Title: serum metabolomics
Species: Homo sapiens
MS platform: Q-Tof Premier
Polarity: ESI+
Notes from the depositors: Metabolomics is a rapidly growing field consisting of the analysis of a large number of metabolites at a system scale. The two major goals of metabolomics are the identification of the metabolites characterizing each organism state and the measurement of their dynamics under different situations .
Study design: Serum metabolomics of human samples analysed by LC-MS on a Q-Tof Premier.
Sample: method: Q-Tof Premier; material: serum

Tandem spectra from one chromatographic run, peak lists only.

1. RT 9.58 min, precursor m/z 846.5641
846.560 (55.0)
829.552 (4.6)
828.551 (100.0)
787.474 (9.3)
663.486 (11.2)
184.073 (81.9)

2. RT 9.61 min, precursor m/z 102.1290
102.129 (100.0)
74.100 (23.9)
72.083 (9.2)
61.042 (13.7)
61.031 (3.6)
60.083 (78.4)
59.905 (4.7)
58.067 (61.4)
57.074 (6.0)
57.062 (1.8)

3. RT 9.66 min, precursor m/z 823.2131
808.743 (2.1)
808.359 (3.9)
808.087 (3.6)
807.847 (3.4)
807.643 (3.3)
807.075 (2.5)
805.557 (96.4)
804.555 (26.1)
803.022 (2.4)
185.077 (25.6)
184.074 (100.0)
125.001 (3.8)
86.099 (2.2)

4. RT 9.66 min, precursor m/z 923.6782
822.562 (47.7)
805.555 (2.8)
804.554 (100.0)
184.074 (28.1)

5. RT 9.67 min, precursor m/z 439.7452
419.254 (21.1)
383.157 (6.7)
346.758 (6.4)
279.066 (11.5)
269.004 (3.8)
255.053 (5.5)
253.059 (5.5)
241.022 (3.6)
239.036 (5.3)
233.013 (7.0)
227.027 (5.2)
215.012 (5.0)
213.036 (5.0)
213.002 (6.7)
204.973 (18.5)
202.032 (6.5)
190.998 (4.8)
189.017 (4.7)
185.013 (11.7)
184.096 (4.7)
184.072 (100.0)
176.994 (13.7)
173.999 (4.5)
170.993 (13.5)
166.064 (6.6)
164.987 (5.9)
163.010 (8.1)
151.004 (5.6)
148.991 (8.4)
140.989 (5.4)
128.989 (3.9)
125.000 (41.5)
122.980 (7.0)
116.146 (7.4)
86.098 (17.3)
60.085 (11.1)

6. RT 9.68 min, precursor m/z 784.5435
784.550 (23.5)
767.539 (2.9)
766.537 (100.0)
184.073 (52.6)

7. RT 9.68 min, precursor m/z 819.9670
802.613 (4.0)
802.539 (24.6)
801.585 (2.5)
801.562 (2.3)
761.468 (100.0)
737.482 (2.5)
637.871 (2.6)
637.480 (98.9)
636.466 (3.1)
619.474 (3.3)
185.078 (2.6)
184.074 (78.2)
86.097 (2.1)

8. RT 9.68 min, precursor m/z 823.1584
808.362 (3.7)
808.083 (2.7)
807.841 (2.3)
807.656 (3.5)
806.732 (2.1)
805.555 (89.6)
804.554 (35.8)
185.077 (22.4)
184.073 (100.0)
125.001 (3.4)

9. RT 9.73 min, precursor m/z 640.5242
624.133 (5.8)
623.562 (5.8)
623.536 (31.4)
623.517 (100.0)
623.492 (43.1)
623.463 (4.4)
579.475 (11.3)
579.442 (2.8)
535.456 (9.5)
385.381 (13.8)
385.358 (2.3)
371.248 (10.1)
371.230 (29.6)
371.208 (6.8)
341.359 (6.5)
341.338 (15.1)
265.171 (5.7)
221.138 (8.7)
197.231 (3.3)
177.108 (28.9)
161.130 (4.5)
147.117 (4.3)
135.120 (5.4)
133.088 (48.6)
113.135 (6.2)
111.114 (3.7)
99.119 (8.7)
97.099 (4.6)
89.061 (60.6)
87.048 (7.6)
71.089 (5.9)
57.073 (8.0)

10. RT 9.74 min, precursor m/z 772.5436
772.550 (100.0)
754.540 (14.2)
184.074 (48.8)

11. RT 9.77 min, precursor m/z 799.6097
784.088 (2.2)
783.624 (2.5)
782.559 (6.4)
782.099 (2.2)
781.555 (100.0)
185.077 (18.6)
184.074 (95.1)
125.000 (2.3)

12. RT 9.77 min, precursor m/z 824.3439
807.109 (2.2)
806.564 (100.0)
805.554 (6.1)
186.078 (3.1)
185.077 (9.9)
184.073 (88.0)
125.001 (2.5)
